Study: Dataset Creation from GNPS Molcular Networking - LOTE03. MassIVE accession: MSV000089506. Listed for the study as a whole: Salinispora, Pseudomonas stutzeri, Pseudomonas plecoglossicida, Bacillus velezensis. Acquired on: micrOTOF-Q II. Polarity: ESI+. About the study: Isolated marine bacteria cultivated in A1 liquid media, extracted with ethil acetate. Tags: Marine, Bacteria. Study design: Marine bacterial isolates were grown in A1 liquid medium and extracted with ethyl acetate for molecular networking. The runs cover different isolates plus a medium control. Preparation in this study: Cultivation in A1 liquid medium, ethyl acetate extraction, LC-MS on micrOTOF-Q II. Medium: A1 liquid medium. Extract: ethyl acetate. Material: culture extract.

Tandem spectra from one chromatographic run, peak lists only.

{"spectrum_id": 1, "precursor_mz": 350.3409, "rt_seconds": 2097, "peakList": {"105.076": 75.5,"225.991": 53.1,"252.232": 57.1,"265.192": 16.3,"275.185": 30.6,"292.176": 100.0,"331.294": 51.0,"333.191": 14.3,"334.164": 65.3,"337.117": 83.7,"348.257": 42.9}}

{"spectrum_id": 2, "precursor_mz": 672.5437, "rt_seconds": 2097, "peakList": {"121.063": 6.7,"291.225": 5.0,"335.255": 4.9,"403.230": 30.7,"404.232": 6.0,"529.372": 100.0,"530.372": 39.9,"531.380": 4.6,"655.507": 34.9,"656.509": 18.3,"657.512": 4.1,"672.536": 63.3}}

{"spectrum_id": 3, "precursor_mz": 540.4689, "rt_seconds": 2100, "peakList": {"93.057": 4.1,"97.066": 4.1,"143.088": 4.0,"271.153": 78.8,"272.159": 16.9,"273.135": 4.0,"283.272": 5.0,"285.168": 14.1,"328.269": 4.9,"336.244": 7.7,"375.215": 5.0,"379.288": 6.2,"396.937": 4.7,"397.291": 100.0,"398.306": 22.6,"399.050": 4.0,"399.308": 4.4,"411.306": 9.0,"418.018": 4.8,"525.409": 4.6,"538.518": 16.4}}

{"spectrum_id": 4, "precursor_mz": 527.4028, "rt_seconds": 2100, "peakList": {"133.093": 13.8,"146.064": 13.4,"168.862": 18.3,"265.180": 24.1,"283.167": 31.2,"289.091": 13.8,"290.146": 20.1,"318.220": 19.2,"327.209": 100.0,"328.210": 24.1,"329.210": 15.6,"351.305": 17.4,"353.224": 15.2,"359.184": 33.9,"397.240": 12.5,"419.266": 18.8,"421.233": 13.8,"449.324": 18.8,"460.153": 16.5,"485.288": 12.5,"492.441": 17.0,"499.244": 14.3,"504.323": 15.2,"509.426": 32.6,"524.490": 75.0,"525.062": 17.4,"525.438": 43.8,"525.574": 12.5}}

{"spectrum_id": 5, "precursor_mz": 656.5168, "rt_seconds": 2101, "peakList": {"273.708": 8.8,"283.204": 7.7,"291.219": 10.6,"322.277": 7.6,"340.317": 7.1,"359.182": 9.1,"360.210": 6.1,"379.254": 6.6,"385.376": 6.7,"419.382": 7.4,"460.290": 7.2,"471.384": 6.2,"485.343": 20.7,"486.356": 6.4,"493.399": 6.6,"513.326": 6.9,"524.612": 8.3,"546.358": 7.1,"557.466": 6.6,"561.519": 7.6,"573.325": 6.9,"624.474": 8.6,"636.483": 6.2,"641.488": 15.8,"642.478": 14.1,"643.477": 8.6,"654.568": 7.6,"656.507": 100.0}}

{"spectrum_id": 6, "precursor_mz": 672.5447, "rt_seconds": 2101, "peakList": {"121.062": 7.2,"291.228": 4.0,"403.233": 19.6,"404.234": 5.2,"529.368": 100.0,"530.373": 31.2,"531.389": 5.4,"655.508": 24.9,"656.508": 12.0,"672.538": 54.7}}

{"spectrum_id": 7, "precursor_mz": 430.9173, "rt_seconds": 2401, "peakList": {"90.972": 5.7,"106.054": 4.4,"111.077": 6.2,"122.075": 5.4,"137.069": 5.9,"158.963": 100.0,"263.199": 5.1,"294.934": 65.4,"301.138": 4.1,"311.303": 12.1,"313.289": 4.6,"316.863": 4.4,"329.157": 4.4,"371.201": 6.8,"374.180": 5.4,"395.345": 4.6,"399.129": 5.7,"400.098": 5.7,"415.149": 16.6,"416.154": 4.4,"428.414": 4.6,"429.145": 4.6,"429.330": 11.5}}

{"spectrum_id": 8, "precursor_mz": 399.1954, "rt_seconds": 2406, "peakList": {"92.953": 3.0,"93.885": 1.2,"97.926": 1.8,"98.086": 8.6,"104.058": 10.0,"105.063": 7.4,"158.954": 5.8,"267.106": 6.4,"301.272": 6.8,"309.294": 2.6,"356.225": 6.4,"358.160": 4.4,"373.916": 3.0,"382.850": 3.8,"396.881": 1.6,"397.330": 6.0,"399.192": 100.0}}

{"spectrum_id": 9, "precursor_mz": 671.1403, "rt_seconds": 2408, "peakList": {"109.098": 8.3,"110.068": 4.4,"161.126": 5.8,"295.192": 5.1,"303.138": 5.6,"337.229": 6.6,"343.123": 4.7,"345.910": 5.4,"369.351": 12.4,"370.345": 14.9,"379.946": 4.5,"393.288": 12.5,"394.300": 10.3,"399.189": 100.0,"400.203": 18.3,"401.272": 4.4,"402.185": 5.1,"419.987": 6.1,"420.875": 5.1,"440.212": 14.2,"441.222": 5.9,"452.254": 5.2,"481.400": 5.5,"492.872": 5.2,"535.190": 9.1,"539.088": 5.1,"561.107": 4.8,"669.146": 4.8}}

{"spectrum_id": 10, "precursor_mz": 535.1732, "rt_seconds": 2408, "peakList": {"125.924": 4.3,"135.119": 4.3,"270.988": 4.3,"286.219": 6.3,"290.168": 4.3,"329.151": 5.2,"342.185": 4.4,"399.191": 100.0,"399.383": 7.9,"400.200": 38.5,"401.204": 18.2,"403.043": 4.6,"420.884": 4.4,"440.220": 20.2,"451.200": 6.7,"470.196": 5.4,"488.207": 8.1,"494.197": 4.8,"495.221": 4.6}}

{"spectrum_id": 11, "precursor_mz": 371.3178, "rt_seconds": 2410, "peakList": {"101.054": 100.0,"111.069": 26.7,"118.923": 6.9,"119.079": 32.8,"129.056": 42.2,"142.826": 16.4,"257.020": 24.1,"257.230": 18.1,"277.202": 38.8,"284.974": 20.7,"289.003": 11.2,"291.240": 28.4,"303.310": 22.4,"307.999": 18.1,"313.236": 26.7,"329.173": 43.1,"329.365": 4.3,"330.252": 31.9,"333.224": 31.9,"340.980": 6.9,"350.049": 10.3,"350.994": 15.5,"351.154": 17.2,"353.269": 8.6,"354.272": 32.8,"355.143": 25.0,"356.279": 19.8,"369.098": 11.2}}

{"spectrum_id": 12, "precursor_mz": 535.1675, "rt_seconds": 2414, "peakList": {"265.167": 4.7,"266.196": 4.3,"305.995": 4.6,"306.974": 4.2,"311.248": 4.9,"320.934": 4.8,"333.021": 4.6,"355.103": 4.7,"363.128": 5.4,"394.340": 5.9,"395.251": 4.8,"395.917": 4.3,"397.731": 5.3,"399.192": 100.0,"400.205": 20.2,"400.330": 4.7,"401.182": 5.9,"403.197": 4.2,"417.205": 4.6,"422.944": 4.7,"440.231": 10.9,"464.060": 4.2,"488.243": 4.2,"493.173": 5.7}}

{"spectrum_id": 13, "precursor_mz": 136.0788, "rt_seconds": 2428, "peakList": {"81.081": 8.5,"91.051": 100.0}}

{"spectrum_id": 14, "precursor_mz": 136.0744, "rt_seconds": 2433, "peakList": {"91.045": 100.0,"96.069": 21.1,"116.057": 8.6,"122.939": 8.6}}

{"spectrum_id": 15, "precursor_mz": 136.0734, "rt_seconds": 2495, "peakList": {"90.958": 10.1,"91.047": 100.0,"91.330": 7.0,"92.054": 26.9}}

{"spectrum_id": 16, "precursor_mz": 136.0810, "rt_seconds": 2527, "peakList": {"63.288": 6.4,"79.170": 11.8,"91.052": 100.0,"92.851": 12.7,"115.250": 5.5,"119.989": 14.6}}

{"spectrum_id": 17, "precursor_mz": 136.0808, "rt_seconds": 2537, "peakList": {"57.347": 12.2,"91.050": 100.0,"91.718": 5.5,"91.834": 4.9,"126.754": 26.8}}

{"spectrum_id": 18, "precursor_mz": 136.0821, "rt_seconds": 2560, "peakList": {"91.046": 100.0,"91.737": 12.8,"92.037": 12.8,"92.155": 4.1}}

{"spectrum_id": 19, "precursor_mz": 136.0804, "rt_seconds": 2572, "peakList": {"91.048": 100.0,"91.291": 6.3,"92.056": 36.6,"93.629": 8.0,"106.682": 4.0}}

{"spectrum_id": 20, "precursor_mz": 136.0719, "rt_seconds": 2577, "peakList": {"91.046": 100.0,"91.282": 4.9,"92.055": 9.8,"96.324": 6.2}}

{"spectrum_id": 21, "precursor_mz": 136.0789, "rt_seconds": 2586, "peakList": {"91.047": 100.0,"92.056": 13.6,"92.466": 7.3}}

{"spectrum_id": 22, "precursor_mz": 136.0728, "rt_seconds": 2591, "peakList": {"91.047": 100.0,"92.042": 22.2,"120.040": 13.3,"120.915": 8.4}}

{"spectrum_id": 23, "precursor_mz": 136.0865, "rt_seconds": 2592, "peakList": {"91.047": 100.0,"93.090": 7.4,"120.035": 13.5,"127.036": 5.3}}

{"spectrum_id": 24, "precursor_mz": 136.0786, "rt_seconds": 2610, "peakList": {"90.767": 9.6,"91.050": 100.0,"91.404": 6.5,"92.053": 21.8,"118.074": 12.6}}

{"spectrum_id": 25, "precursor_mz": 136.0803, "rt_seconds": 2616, "peakList": {"83.875": 25.6,"90.991": 9.7,"91.052": 100.0,"92.052": 59.7}}

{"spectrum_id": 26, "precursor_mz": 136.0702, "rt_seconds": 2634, "peakList": {"91.053": 100.0,"91.128": 10.9,"92.051": 59.7,"120.061": 30.2,"121.051": 33.3}}

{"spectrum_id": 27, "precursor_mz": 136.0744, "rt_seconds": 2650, "peakList": {"83.157": 9.7,"91.047": 100.0,"93.395": 8.1,"94.601": 4.8}}

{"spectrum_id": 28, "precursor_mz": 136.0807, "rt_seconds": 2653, "peakList": {"91.045": 100.0,"91.185": 11.9,"91.243": 13.3,"91.660": 9.6,"92.050": 28.1,"95.465": 7.4,"96.062": 11.9,"103.338": 4.4}}

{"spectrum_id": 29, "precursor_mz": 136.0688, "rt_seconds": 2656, "peakList": {"90.980": 10.3,"91.048": 100.0,"92.054": 33.8}}

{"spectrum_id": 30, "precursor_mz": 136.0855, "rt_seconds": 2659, "peakList": {"91.047": 100.0,"92.044": 15.5,"93.051": 6.5,"94.060": 13.1,"120.035": 12.1}}

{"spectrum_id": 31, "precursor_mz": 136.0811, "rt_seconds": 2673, "peakList": {"91.048": 100.0,"91.211": 5.4,"92.051": 33.9,"93.011": 8.0,"101.837": 15.2,"109.562": 13.4,"113.566": 7.1}}

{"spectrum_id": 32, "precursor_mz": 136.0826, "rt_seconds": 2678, "peakList": {"91.047": 100.0,"92.049": 35.3,"120.025": 9.0}}

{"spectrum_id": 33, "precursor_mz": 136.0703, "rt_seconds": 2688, "peakList": {"50.915": 15.7,"91.050": 100.0,"92.059": 22.7,"93.047": 19.9,"104.047": 27.3,"113.981": 14.8,"118.061": 8.3}}

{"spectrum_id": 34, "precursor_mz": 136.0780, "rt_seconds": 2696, "peakList": {"90.875": 20.0,"91.046": 100.0,"92.047": 60.0,"106.062": 11.8,"118.048": 19.1}}

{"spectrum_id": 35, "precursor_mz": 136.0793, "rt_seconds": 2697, "peakList": {"91.046": 100.0,"92.047": 27.8,"107.055": 43.5,"120.038": 36.1}}
